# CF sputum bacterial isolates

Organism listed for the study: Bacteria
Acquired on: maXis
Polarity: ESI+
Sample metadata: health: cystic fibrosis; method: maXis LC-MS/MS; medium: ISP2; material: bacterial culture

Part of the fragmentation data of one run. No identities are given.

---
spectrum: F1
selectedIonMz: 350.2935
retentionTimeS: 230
x: [128.1051, 132.1106, 156.1680, 162.0935, 165.1347, 169.0775, 178.0331, 179.0540, 190.0975, 191.9206, 195.0256, 196.9364, 207.9872, 210.0788, 215.0770, 215.1644, 216.1432, 228.7746, 244.0997, 244.2241, 244.2987, 245.2294, 278.1449, 288.2586, 289.2398, 324.1201, 350.2911]
rel_int: [24, 21, 28, 23, 25, 23, 19, 23, 26, 18, 29, 20, 23, 18, 20, 5, 29, 18, 21, 100, 7, 18, 33, 32, 21, 22, 25]

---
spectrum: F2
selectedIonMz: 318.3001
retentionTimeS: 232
x: [102.0858, 107.0355, 118.9862, 127.1497, 137.0195, 145.9645, 150.1064, 159.0579, 175.0590, 198.0743, 202.0761, 207.0473, 213.2337, 220.8663, 222.9380, 227.1613, 228.0408, 234.0315, 243.0563, 253.0929, 256.2580, 257.2659, 258.8256, 269.2415, 272.2468, 273.8775, 291.0766, 298.2176, 318.2957]
rel_int: [31, 16, 32, 22, 10, 26, 37, 22, 7, 27, 30, 30, 26, 32, 35, 20, 28, 28, 30, 23, 100, 16, 7, 20, 29, 13, 20, 31, 54]

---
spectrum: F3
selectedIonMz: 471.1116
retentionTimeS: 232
x: [199.0443, 199.1074, 212.1398, 215.0943, 223.0568, 225.0641, 228.0961, 244.1633, 245.1686, 246.0587, 246.9615, 247.0434, 248.0508, 255.0369, 259.1330, 265.0887, 269.0294, 269.0587, 286.0543, 286.1788, 287.1901, 299.0943, 301.1555, 321.0112, 330.0209, 331.1386, 337.0407, 367.1502, 369.1315, 371.1563, 386.2203, 386.9910, 393.1444, 409.2514, 425.3574, 433.2226]
rel_int: [18, 22, 18, 22, 28, 27, 27, 40, 20, 20, 20, 100, 19, 21, 20, 21, 24, 21, 20, 18, 27, 27, 20, 21, 23, 25, 18, 22, 19, 38, 18, 25, 21, 26, 23, 25]

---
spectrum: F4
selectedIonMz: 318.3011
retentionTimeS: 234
x: [88.0664, 102.0817, 116.0999, 120.0759, 132.0967, 134.0545, 147.0505, 147.0722, 161.0613, 174.0441, 187.0508, 195.0781, 207.0557, 208.0446, 210.9936, 212.2410, 236.8919, 237.0389, 244.1646, 255.0437, 256.1022, 256.2579, 256.9690, 257.0423, 257.2600, 263.0483, 267.1722, 273.0382, 281.0921, 289.9301, 291.0593, 298.2207, 300.2823, 304.0173, 316.2307, 318.2971]
rel_int: [21, 22, 17, 17, 19, 18, 25, 22, 30, 17, 15, 20, 24, 15, 15, 29, 12, 21, 31, 25, 21, 100, 11, 20, 36, 19, 31, 19, 23, 27, 12, 19, 20, 22, 20, 23]

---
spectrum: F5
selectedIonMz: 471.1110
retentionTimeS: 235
x: [112.0770, 128.1229, 135.0376, 136.0708, 151.0657, 196.1411, 196.1968, 199.0834, 204.1316, 209.0531, 211.0745, 213.1376, 219.1426, 225.0519, 226.0679, 230.1516, 240.3032, 243.0963, 244.1639, 246.0625, 246.0897, 246.8518, 247.0440, 248.0462, 253.0388, 258.1472, 258.1919, 259.3025, 260.1542, 286.1718, 353.0192, 354.1041, 364.9648, 393.0414, 393.9610, 457.1435]
rel_int: [14, 13, 12, 13, 14, 16, 14, 12, 12, 12, 11, 14, 12, 12, 16, 12, 13, 12, 45, 48, 13, 11, 100, 22, 13, 14, 14, 15, 13, 13, 11, 13, 14, 11, 12, 16]

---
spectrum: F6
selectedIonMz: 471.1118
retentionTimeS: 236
x: [72.9592, 93.0609, 125.0871, 132.8981, 137.0682, 159.0852, 161.0915, 173.0140, 173.8708, 197.0895, 216.1368, 220.0919, 230.0940, 237.0724, 237.1582, 244.1683, 245.1042, 245.1616, 247.0399, 248.0446, 250.1353, 266.1518, 275.1065, 281.1453, 288.1844, 289.1342, 298.8805, 328.1857, 338.0887, 346.0854, 370.0870, 411.6893, 417.0880, 441.0628, 467.2546, 469.2608]
rel_int: [20, 21, 17, 16, 24, 18, 15, 19, 17, 18, 19, 21, 17, 16, 20, 57, 17, 64, 100, 51, 19, 17, 21, 15, 16, 20, 20, 20, 17, 20, 21, 25, 16, 23, 22, 18]

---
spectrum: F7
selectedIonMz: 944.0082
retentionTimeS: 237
x: [116.0637, 207.1278, 233.0710, 269.0235, 317.1307, 379.1180, 383.1770, 393.1725, 478.2175, 495.0750, 538.1799, 540.7585, 642.2502, 654.9631, 657.9604, 662.2184, 673.4577, 684.8853, 710.2382, 714.2363, 720.7753, 721.2027, 722.8707, 730.0671, 749.1613, 772.8156, 777.9401, 805.9108, 823.0411, 823.3209, 846.9393, 871.2266, 883.1885, 924.9047, 944.0007, 944.0104]
rel_int: [34, 23, 37, 39, 37, 31, 10, 19, 25, 34, 29, 28, 28, 29, 32, 37, 35, 26, 23, 37, 23, 34, 13, 23, 37, 34, 34, 37, 34, 28, 28, 28, 17, 27, 23, 100]

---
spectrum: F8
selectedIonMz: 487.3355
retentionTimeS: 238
x: [121.0177, 136.0641, 144.0957, 173.0695, 178.1209, 186.0784, 206.1325, 209.0507, 219.1461, 237.0579, 238.0269, 242.1538, 242.1618, 243.1589, 244.1661, 245.1647, 247.0400, 260.1698, 262.1633, 265.9789, 266.1474, 284.1519, 288.1920, 294.8911, 309.1634, 326.1976, 338.1469, 356.1521, 359.1019, 367.9364, 369.1396, 375.1885, 378.1076, 404.9766, 422.0775, 466.8648]
rel_int: [10, 12, 12, 14, 10, 16, 15, 11, 12, 12, 14, 23, 11, 15, 100, 24, 18, 15, 16, 14, 10, 12, 12, 12, 11, 15, 14, 12, 14, 12, 17, 13, 11, 13, 16, 10]

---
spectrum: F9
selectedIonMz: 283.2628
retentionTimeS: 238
x: [60.9523, 92.0562, 95.0390, 117.0626, 119.0536, 130.0587, 158.0910, 159.0622, 160.0703, 167.0785, 174.0551, 175.0541, 182.8977, 183.0726, 184.0675, 185.0738, 186.0525, 186.0850, 188.0649, 198.0835, 199.0924, 200.1014, 210.0866, 212.0995, 213.0648, 224.1043, 226.0714, 226.1462, 226.8918, 242.9139, 259.0533, 268.1656, 270.0521, 273.0520, 280.9527, 281.0194]
rel_int: [21, 27, 20, 26, 23, 22, 20, 73, 55, 26, 23, 41, 20, 26, 96, 31, 43, 50, 21, 100, 25, 23, 20, 20, 28, 25, 27, 19, 25, 26, 23, 22, 27, 25, 21, 30]

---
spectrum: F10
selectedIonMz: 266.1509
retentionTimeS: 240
x: [92.8771, 93.1073, 116.0444, 129.0641, 140.9155, 145.0479, 152.0385, 158.0910, 159.0641, 160.0634, 168.0701, 171.9354, 172.0685, 179.0489, 180.0566, 182.2256, 184.0674, 185.0783, 190.0757, 192.0090, 194.0878, 207.0477, 210.0838, 211.0404, 211.0953, 217.9931, 219.0166, 224.0835, 225.0615, 225.1003, 236.1135, 239.0625, 241.8763, 246.1777, 255.0341, 264.1376]
rel_int: [24, 35, 50, 46, 32, 56, 45, 30, 51, 41, 46, 26, 84, 39, 50, 32, 26, 100, 43, 39, 44, 42, 48, 38, 79, 38, 34, 29, 44, 41, 54, 50, 35, 16, 38, 38]

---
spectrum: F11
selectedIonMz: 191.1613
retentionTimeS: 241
x: [72.0428, 74.9959, 79.8823, 97.9670, 106.0540, 107.0398, 116.9270, 122.0069, 124.0638, 134.9340, 138.9620, 150.0091, 151.0197, 152.0428, 152.9501, 154.0347, 157.0071, 159.0154, 168.0186, 171.0443, 179.0545, 179.8725, 180.0566]
rel_int: [14, 12, 22, 25, 4, 18, 25, 31, 24, 19, 29, 25, 26, 39, 25, 8, 17, 14, 29, 19, 100, 6, 43]

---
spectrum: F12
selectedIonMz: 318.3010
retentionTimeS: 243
x: [82.8670, 102.0859, 129.0481, 146.1105, 157.1217, 160.0658, 162.0454, 173.0772, 180.9975, 191.1579, 203.0305, 212.2355, 216.1345, 216.9894, 221.0410, 223.0600, 231.0493, 234.0500, 240.1063, 255.0403, 255.1229, 256.2607, 256.8929, 257.2622, 258.1636, 260.0885, 270.9158, 275.1006, 285.0963, 295.9955, 299.1840, 300.3035, 301.0659, 302.2443, 316.3339, 318.2980]
rel_int: [14, 21, 19, 17, 19, 16, 16, 17, 12, 14, 14, 26, 14, 17, 16, 20, 16, 15, 15, 17, 18, 100, 17, 51, 13, 13, 15, 12, 15, 14, 17, 13, 15, 17, 14, 25]

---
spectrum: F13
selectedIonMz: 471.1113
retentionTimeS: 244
x: [119.0515, 174.1732, 196.0580, 204.0355, 217.1332, 228.1283, 230.1473, 235.8892, 237.0273, 238.1159, 243.0535, 244.1665, 245.1754, 246.1652, 247.0431, 248.0429, 249.0506, 258.1414, 258.1734, 260.1583, 260.2074, 265.0567, 269.0167, 286.1758, 288.1964, 289.1217, 306.0021, 320.1745, 342.0859, 358.9059, 370.1801, 371.9622, 387.1246, 415.2872, 419.1479, 428.9972]
rel_int: [8, 9, 8, 10, 9, 10, 9, 9, 8, 9, 9, 34, 9, 8, 100, 13, 10, 9, 10, 15, 9, 13, 10, 17, 9, 10, 11, 8, 8, 9, 9, 9, 11, 10, 9, 10]

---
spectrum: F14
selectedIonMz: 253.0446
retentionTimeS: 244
x: [98.0142, 100.0397, 113.0039, 121.0965, 127.0669, 131.9210, 150.0554, 158.0660, 159.0614, 168.0263, 176.9306, 176.9597, 179.0546, 180.0539, 183.0592, 184.0715, 185.0775, 196.0775, 197.0790, 198.0858, 200.1042, 202.2490, 205.1112, 207.0512, 207.2510, 211.0866, 217.1860, 219.0179, 219.0902, 225.0621, 230.9618, 234.9520, 237.0281, 237.2111, 238.0392, 253.0427]
rel_int: [26, 23, 21, 26, 27, 29, 33, 21, 50, 20, 35, 24, 60, 16, 27, 53, 45, 39, 27, 26, 30, 18, 24, 100, 22, 23, 24, 23, 16, 26, 26, 54, 39, 15, 16, 30]

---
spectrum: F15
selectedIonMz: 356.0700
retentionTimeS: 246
x: [157.0769, 176.9650, 177.1239, 179.0542, 180.1127, 188.9062, 197.1292, 198.0242, 209.0623, 211.0859, 220.9317, 225.0554, 239.0563, 253.0427, 255.0329, 255.1199, 258.1837, 259.9539, 260.1560, 262.0464, 263.0038, 273.0513, 276.1479, 277.9693, 291.3214, 295.9752, 298.2042, 299.0466, 310.0947, 311.1081, 322.1965, 326.1689, 331.2274, 335.0571, 337.0595, 340.9719]
rel_int: [35, 23, 25, 31, 24, 23, 27, 22, 33, 35, 22, 48, 24, 89, 27, 25, 30, 22, 23, 25, 23, 100, 22, 30, 33, 22, 30, 28, 31, 24, 24, 30, 34, 32, 30, 28]

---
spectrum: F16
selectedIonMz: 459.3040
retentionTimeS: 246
x: [76.9260, 123.8378, 164.0041, 171.1120, 177.9643, 187.1030, 190.0812, 201.0764, 204.9260, 209.8167, 211.0346, 216.1348, 217.1098, 217.1366, 231.0858, 233.0650, 233.1218, 242.1481, 244.1647, 245.1668, 245.1887, 246.1652, 246.2382, 247.0369, 250.0355, 265.0664, 265.1021, 313.1080, 320.0570, 335.1409, 359.2490, 373.1411, 385.1151, 386.9602, 399.1164, 414.0232]
rel_int: [9, 10, 10, 11, 10, 9, 12, 11, 12, 9, 14, 64, 9, 27, 12, 9, 9, 10, 100, 30, 9, 9, 11, 10, 11, 12, 11, 9, 10, 9, 9, 10, 14, 8, 9, 9]

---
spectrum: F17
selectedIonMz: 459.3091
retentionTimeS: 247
x: [163.0319, 182.9000, 213.0535, 216.1340, 217.1064, 232.1269, 238.1155, 242.1451, 244.1632, 244.1854, 245.9993, 246.2365, 258.1409, 262.0201, 267.0910, 273.2028, 277.9124, 278.1546, 326.2725, 342.0301, 350.2362, 352.1602, 355.1384, 355.9412, 356.7787, 356.8727, 356.9554, 361.0720, 379.1135, 413.1120, 417.0236, 421.8602, 430.8115, 440.2699, 443.1844, 448.0479]
rel_int: [29, 28, 22, 100, 20, 21, 20, 21, 67, 22, 20, 24, 29, 20, 21, 24, 15, 20, 29, 27, 27, 14, 23, 20, 17, 16, 21, 20, 20, 24, 16, 19, 16, 21, 25, 27]

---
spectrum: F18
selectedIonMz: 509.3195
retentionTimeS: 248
x: [95.0001, 96.8827, 103.0692, 129.8947, 136.0732, 141.0948, 200.0616, 217.1621, 225.0700, 226.1129, 234.8966, 239.0282, 241.1090, 242.1504, 244.1713, 250.1231, 260.1459, 261.0002, 266.1473, 267.1593, 268.1716, 268.2205, 270.1817, 272.2058, 286.1747, 300.0343, 300.1308, 302.0226, 313.1286, 314.1398, 342.1589, 345.1131, 370.1373, 453.2598, 465.9573, 467.1907]
rel_int: [30, 22, 38, 36, 26, 22, 23, 23, 30, 24, 26, 26, 24, 34, 50, 31, 29, 29, 81, 24, 28, 23, 100, 38, 26, 31, 38, 30, 34, 29, 23, 42, 22, 29, 30, 27]

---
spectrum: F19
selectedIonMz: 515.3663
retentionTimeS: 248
x: [116.8902, 127.0644, 171.0128, 184.1453, 188.0564, 200.7630, 201.0337, 240.2232, 244.1640, 245.1831, 249.0858, 258.1697, 258.1921, 269.0223, 270.0299, 270.1802, 271.1895, 272.1987, 274.2690, 288.1949, 290.0183, 291.1545, 292.1608, 295.9781, 298.1693, 300.0687, 310.6865, 328.1115, 339.6792, 359.1088, 402.2220, 420.9698, 447.0504, 451.4360, 461.9248, 478.9435]
rel_int: [23, 25, 21, 18, 20, 17, 23, 17, 100, 20, 20, 22, 19, 24, 31, 56, 17, 80, 25, 18, 27, 19, 17, 17, 18, 19, 27, 19, 18, 20, 23, 16, 18, 19, 17, 19]

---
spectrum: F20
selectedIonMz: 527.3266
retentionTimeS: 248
x: [115.0305, 142.0441, 173.1399, 207.0415, 217.1416, 218.9249, 235.0369, 239.1020, 241.1090, 244.1616, 259.1809, 269.0206, 270.1779, 272.1777, 274.0618, 287.1387, 291.0496, 299.1458, 300.2342, 308.1701, 340.0313, 357.1915, 360.9397, 363.1315, 388.0365, 410.9716, 411.0966, 411.2177, 422.1136, 437.2028, 444.1986, 457.1140, 460.4380, 482.0399, 485.0368, 507.9862]
rel_int: [44, 47, 44, 42, 55, 41, 39, 49, 47, 76, 50, 49, 45, 56, 49, 47, 43, 46, 49, 54, 46, 100, 38, 46, 52, 50, 44, 44, 39, 45, 45, 46, 42, 46, 50, 41]

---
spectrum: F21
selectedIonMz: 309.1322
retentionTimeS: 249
x: [112.0118, 125.0116, 130.0580, 144.0740, 154.0393, 158.0557, 159.0603, 163.1031, 172.0682, 175.0563, 183.0589, 184.0643, 185.0753, 190.0281, 191.0394, 197.0786, 197.1289, 198.0574, 198.0910, 200.1039, 201.0817, 206.0493, 210.0757, 213.9053, 218.0867, 219.8620, 225.1237, 237.0207, 250.2490, 262.0953, 264.0951, 265.0951, 265.1599, 273.0450, 280.0093, 290.0887]
rel_int: [45, 40, 34, 48, 47, 35, 78, 39, 45, 44, 39, 44, 36, 100, 46, 42, 27, 45, 63, 47, 47, 40, 26, 32, 37, 47, 25, 24, 48, 55, 42, 35, 32, 36, 28, 45]

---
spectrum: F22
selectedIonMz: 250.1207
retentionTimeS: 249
x: [58.9326, 91.0433, 107.0746, 121.0766, 133.0567, 134.0362, 145.9380, 147.0771, 152.0333, 159.0653, 160.0681, 160.1059, 162.0477, 172.0630, 175.0668, 179.0566, 182.0723, 189.0564, 191.1907, 193.0594, 198.9152, 199.9913, 200.9999, 204.0721, 207.0518, 207.0788, 207.7808, 209.9547, 219.0221, 221.0555, 223.0835, 224.9447, 231.0703, 237.0207, 248.1009]
rel_int: [30, 15, 24, 27, 32, 30, 20, 13, 5, 26, 23, 25, 24, 20, 22, 100, 24, 28, 18, 27, 16, 21, 23, 28, 26, 10, 8, 13, 26, 25, 26, 15, 21, 23, 20]

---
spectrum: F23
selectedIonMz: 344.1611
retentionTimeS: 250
x: [52.9837, 82.0195, 131.0524, 138.1002, 156.0966, 159.0477, 161.0656, 170.0955, 177.0581, 177.0811, 184.0966, 190.0204, 190.0753, 199.0891, 200.0867, 203.0764, 204.0805, 207.0959, 208.0045, 210.0707, 211.0793, 212.0875, 214.0595, 215.0738, 229.0784, 230.1353, 231.9874, 243.0157, 244.1652, 245.1653, 256.1023, 270.1497, 273.0482, 281.1243, 299.1079, 328.1258]
rel_int: [18, 22, 19, 21, 27, 53, 19, 21, 100, 19, 18, 21, 18, 21, 23, 73, 18, 18, 20, 44, 42, 22, 20, 34, 18, 21, 19, 21, 95, 21, 20, 19, 28, 21, 22, 24]

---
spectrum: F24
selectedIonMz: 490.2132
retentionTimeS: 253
x: [127.0666, 199.0862, 207.0507, 225.0669, 226.0619, 230.1425, 232.0086, 243.0498, 244.1642, 245.1671, 246.1709, 246.2401, 247.2362, 250.1670, 264.1240, 265.8340, 265.9850, 266.1468, 267.1520, 268.2242, 269.0224, 270.1773, 284.1123, 284.1828, 295.0818, 296.9919, 314.1855, 325.9957, 368.0921, 376.0398, 377.0745, 434.1503, 436.7285, 448.1128, 473.2391, 479.3091]
rel_int: [10, 10, 9, 22, 10, 16, 9, 10, 100, 50, 9, 10, 11, 10, 16, 11, 14, 64, 16, 17, 23, 14, 10, 11, 10, 10, 10, 9, 9, 9, 9, 9, 9, 11, 11, 9]

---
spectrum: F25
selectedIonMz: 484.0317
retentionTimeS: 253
x: [133.0818, 145.0260, 178.8648, 207.0450, 211.0948, 212.9518, 215.9821, 225.0937, 225.9512, 238.0540, 242.1509, 243.1514, 243.2511, 244.1641, 244.9954, 245.1773, 246.2333, 247.0426, 258.1851, 259.1808, 259.9757, 260.1597, 261.1065, 262.1263, 262.1660, 263.0322, 267.1137, 268.1487, 277.9675, 278.9813, 295.9865, 394.1585, 403.2159, 425.8208, 452.7345, 464.1251]
rel_int: [11, 11, 13, 12, 11, 11, 13, 10, 13, 12, 30, 10, 11, 44, 10, 15, 11, 11, 20, 11, 12, 100, 12, 10, 12, 10, 13, 12, 12, 10, 13, 10, 14, 10, 13, 18]

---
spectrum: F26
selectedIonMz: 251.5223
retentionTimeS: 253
x: [74.0390, 107.0416, 123.0384, 134.0934, 141.0096, 149.0963, 150.9948, 159.0176, 169.0203, 176.0025, 179.0548, 180.0562, 181.0667, 182.0412, 185.0778, 192.0444, 193.9986, 194.0430, 195.0781, 196.9165, 207.0510, 209.0560, 214.0915, 215.9733, 218.0043, 219.0175, 225.0613, 237.0304, 238.0355, 245.9867]
rel_int: [18, 22, 17, 22, 26, 22, 17, 16, 16, 21, 65, 21, 44, 17, 43, 21, 25, 17, 24, 19, 100, 17, 18, 16, 20, 72, 22, 48, 16, 17]

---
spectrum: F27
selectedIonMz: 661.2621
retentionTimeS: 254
x: [197.8333, 244.1642, 247.0457, 248.0537, 263.1710, 264.1014, 283.0268, 316.1529, 322.0133, 324.6535, 343.1236, 353.1950, 390.2263, 391.2646, 413.2332, 419.2487, 437.0653, 437.1890, 437.2528, 438.1972, 439.1799, 439.2767, 441.2882, 452.9885, 479.2123, 493.9015, 498.0177, 547.1747, 547.6729, 549.0379, 578.2643, 580.2084, 615.3694, 624.3947, 637.8144, 652.7486]
rel_int: [11, 7, 8, 10, 7, 9, 9, 9, 9, 9, 12, 9, 7, 9, 9, 9, 11, 100, 8, 37, 8, 8, 22, 7, 8, 13, 8, 9, 7, 9, 9, 9, 8, 8, 8, 7]

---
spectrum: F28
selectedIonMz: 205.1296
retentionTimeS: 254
x: [59.0366, 102.0255, 115.0497, 120.0373, 133.0658, 136.0894, 146.0510, 151.0365, 152.0423, 153.0390, 155.1723, 160.0883, 161.0659, 170.0543, 170.1734, 171.0622, 175.1300, 176.0527, 179.0219, 179.0558, 179.0831, 180.0509, 181.0695, 186.9312, 190.0205]
rel_int: [9, 12, 14, 12, 10, 7, 11, 11, 38, 28, 6, 11, 9, 18, 10, 16, 12, 8, 13, 100, 10, 12, 13, 11, 12]

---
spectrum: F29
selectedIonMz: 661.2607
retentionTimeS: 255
x: [133.0773, 225.0615, 244.1679, 245.1700, 247.0834, 267.1171, 269.0189, 281.1390, 299.0323, 307.1477, 310.1817, 316.2238, 326.2689, 354.0033, 374.3713, 419.0249, 437.1898, 438.1935, 439.2022, 439.2520, 439.8609, 441.1262, 441.2859, 441.3198, 449.5063, 454.1497, 455.1425, 503.1727, 505.1830, 520.2428, 527.0629, 538.1190, 547.0634, 583.2415, 631.0146, 647.1898]
rel_int: [7, 7, 16, 5, 6, 8, 8, 6, 8, 5, 9, 6, 5, 7, 8, 7, 100, 21, 8, 6, 9, 6, 9, 9, 7, 6, 7, 5, 5, 7, 6, 5, 8, 5, 5, 5]

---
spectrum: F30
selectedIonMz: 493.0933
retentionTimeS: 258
x: [128.0058, 147.8599, 195.0482, 205.8380, 207.0494, 208.0543, 225.0656, 240.0535, 247.0426, 247.2397, 251.0868, 259.0656, 262.1489, 266.1461, 267.1539, 268.1653, 268.2220, 269.0250, 269.2195, 270.0276, 270.1817, 271.1837, 272.1966, 273.2029, 284.1555, 285.1597, 287.0387, 306.9942, 308.1806, 318.0520, 415.0107, 421.1234, 447.0984, 473.0776, 474.0836, 475.8006]
rel_int: [8, 8, 7, 8, 57, 17, 17, 10, 13, 8, 8, 7, 8, 75, 22, 8, 36, 100, 11, 31, 52, 13, 88, 22, 15, 8, 20, 9, 8, 8, 9, 8, 21, 24, 34, 8]

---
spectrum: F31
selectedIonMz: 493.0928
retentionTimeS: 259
x: [144.9949, 152.9498, 183.0777, 195.8320, 197.2434, 199.0134, 203.9243, 207.0496, 208.0514, 213.0884, 230.9795, 247.0445, 263.9140, 266.1465, 267.1477, 267.9339, 268.1606, 268.2202, 269.0254, 270.0270, 270.1818, 271.0236, 271.1871, 272.1953, 275.0739, 282.0805, 298.2827, 325.2024, 361.1115, 362.1275, 365.1171, 421.1209, 429.0922, 468.0900, 473.0744, 474.0739]
rel_int: [12, 11, 10, 11, 9, 9, 9, 71, 12, 11, 9, 11, 10, 37, 16, 11, 10, 60, 65, 23, 45, 9, 13, 100, 11, 10, 9, 11, 24, 10, 10, 10, 13, 10, 14, 9]

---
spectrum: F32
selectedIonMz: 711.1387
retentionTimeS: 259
x: [96.9493, 129.0050, 149.1620, 207.0530, 219.0220, 225.0599, 259.0464, 263.0421, 269.0246, 281.0212, 282.0270, 285.0086, 288.1916, 295.9781, 297.2836, 299.0331, 299.1664, 304.0244, 317.0365, 318.0359, 385.0402, 392.1980, 400.0821, 401.1732, 429.1736, 435.1003, 437.1930, 438.1851, 479.0959, 487.0633, 488.0912, 489.1248, 506.3015, 508.0983, 691.0574, 691.3138]
rel_int: [38, 38, 30, 74, 43, 100, 38, 36, 32, 66, 30, 32, 30, 30, 29, 53, 30, 33, 74, 31, 36, 30, 38, 32, 40, 32, 30, 34, 38, 47, 34, 38, 46, 30, 32, 32]

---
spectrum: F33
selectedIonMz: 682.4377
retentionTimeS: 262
x: [155.0757, 213.0623, 225.0641, 237.1372, 243.1586, 247.9567, 268.2173, 270.1807, 272.2016, 281.1457, 303.1267, 318.1373, 330.8056, 341.2910, 368.4474, 391.0288, 400.9183, 411.0363, 434.2791, 435.1212, 437.1927, 437.4731, 438.1942, 438.2270, 439.1912, 440.3786, 441.2349, 485.8259, 507.1750, 541.7992, 549.1829, 551.9698, 598.1052, 634.0870, 644.8334, 648.3444]
rel_int: [11, 8, 12, 7, 11, 12, 12, 9, 10, 9, 11, 8, 7, 9, 7, 9, 9, 10, 8, 8, 100, 8, 55, 21, 8, 8, 9, 7, 8, 10, 10, 9, 8, 7, 13, 9]

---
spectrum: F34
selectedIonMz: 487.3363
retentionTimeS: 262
x: [70.9826, 100.0435, 104.8544, 117.0710, 158.9299, 159.0629, 204.7975, 207.9931, 213.2482, 217.1006, 229.0785, 234.9394, 242.1505, 243.1454, 243.7764, 244.1651, 245.1704, 246.0993, 246.2374, 246.7489, 247.2505, 249.9785, 260.1010, 260.1569, 280.1525, 288.2085, 289.2092, 296.2691, 329.1178, 382.8338, 401.1295, 421.2557, 423.0626, 464.7815, 469.0505, 485.2823]
rel_int: [4, 4, 3, 4, 8, 4, 4, 3, 4, 4, 5, 4, 4, 7, 3, 100, 24, 6, 10, 3, 4, 3, 4, 8, 4, 5, 5, 5, 4, 3, 3, 4, 4, 6, 4, 5]

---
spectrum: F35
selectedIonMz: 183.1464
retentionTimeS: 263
x: [97.9333, 98.9520, 107.0417, 115.0455, 154.0547, 154.0814, 155.0609, 161.0691, 166.9600, 170.0567, 170.0749, 179.0566, 179.0779, 181.0683, 181.1285]
rel_int: [27, 24, 31, 23, 20, 4, 31, 28, 3, 25, 25, 49, 30, 100, 14]

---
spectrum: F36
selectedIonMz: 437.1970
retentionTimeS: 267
x: [147.0456, 150.0793, 158.9924, 175.1088, 178.9978, 201.0067, 211.0777, 212.0845, 221.0997, 225.8854, 244.1583, 245.1635, 246.1411, 251.0930, 257.1316, 258.1823, 260.1714, 284.1726, 300.1133, 302.1434, 303.1144, 317.1228, 319.1917, 321.2211, 327.1101, 333.9936, 349.0678, 372.3373, 374.0477, 381.8880, 407.1164, 420.2554, 426.0465, 434.6519, 435.2743, 437.1913]
rel_int: [15, 10, 10, 10, 12, 19, 15, 11, 14, 12, 12, 10, 11, 15, 12, 14, 17, 15, 10, 19, 15, 10, 13, 13, 14, 12, 10, 13, 14, 14, 12, 14, 11, 10, 12, 100]

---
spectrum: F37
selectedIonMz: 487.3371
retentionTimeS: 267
x: [48.9932, 57.0582, 58.0621, 82.9393, 84.9335, 143.0393, 144.0786, 156.1254, 170.8878, 176.2005, 216.2218, 216.9187, 242.1469, 243.1211, 243.1583, 244.0806, 244.1341, 244.1657, 244.2184, 245.1675, 252.9755, 253.0894, 260.1532, 269.0290, 300.9066, 350.8841, 353.2210, 365.0940, 376.0466, 376.1130, 386.1377, 388.9734, 393.1242, 430.8441, 432.1418, 450.0966]
rel_int: [5, 4, 4, 5, 5, 5, 6, 4, 6, 4, 6, 5, 13, 4, 9, 4, 4, 100, 4, 14, 4, 5, 13, 4, 3, 4, 3, 3, 3, 5, 5, 3, 5, 4, 4, 3]

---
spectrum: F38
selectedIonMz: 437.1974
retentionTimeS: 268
x: [63.0943, 114.1019, 114.9963, 120.0694, 123.0748, 129.0751, 158.9900, 195.1115, 209.0820, 212.9286, 216.1283, 227.0834, 244.1336, 244.1703, 245.1574, 246.1397, 258.1729, 258.8382, 267.9436, 297.2595, 303.1092, 316.1176, 321.1286, 349.2353, 357.2035, 361.1097, 367.1118, 372.3376, 375.2148, 388.0756, 396.9245, 424.2253, 426.0550, 435.1002, 435.1417, 435.3202]
rel_int: [48, 71, 69, 84, 68, 84, 71, 66, 63, 69, 74, 61, 48, 97, 77, 76, 65, 71, 65, 58, 79, 100, 60, 63, 74, 100, 61, 63, 81, 71, 68, 95, 66, 60, 61, 77]

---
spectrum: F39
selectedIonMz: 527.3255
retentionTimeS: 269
x: [121.0722, 121.1642, 165.0859, 169.0410, 211.0891, 211.1248, 229.1446, 230.1577, 241.0348, 242.1450, 244.1604, 245.1637, 258.1834, 259.2000, 260.1615, 266.1484, 270.1818, 272.1906, 284.1944, 286.1791, 288.1814, 288.2185, 296.2553, 297.2630, 318.2578, 319.1422, 357.1853, 380.0980, 381.1344, 381.2509, 417.0438, 425.2545, 467.1133, 469.1752, 490.9304, 522.6688]
rel_int: [15, 14, 14, 27, 36, 32, 17, 13, 15, 15, 23, 13, 16, 13, 43, 20, 100, 27, 25, 48, 29, 19, 15, 16, 15, 13, 36, 13, 13, 31, 13, 14, 14, 16, 15, 14]

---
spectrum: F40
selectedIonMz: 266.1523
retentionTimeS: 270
x: [110.0536, 121.0438, 133.0337, 138.8468, 145.0354, 146.0414, 148.0390, 154.9964, 159.0605, 166.0562, 169.0824, 170.0566, 172.0703, 172.1569, 174.9720, 176.9356, 177.0309, 183.0656, 184.0664, 194.0898, 195.0866, 196.0730, 197.0060, 197.0758, 198.0812, 199.1004, 210.0846, 211.0923, 220.0184, 224.1082, 225.1028, 234.0706, 241.0565, 247.1146]
rel_int: [27, 35, 30, 4, 31, 32, 10, 25, 100, 23, 29, 21, 44, 7, 26, 24, 15, 31, 25, 33, 25, 27, 33, 27, 43, 25, 22, 28, 9, 29, 19, 22, 21, 24]
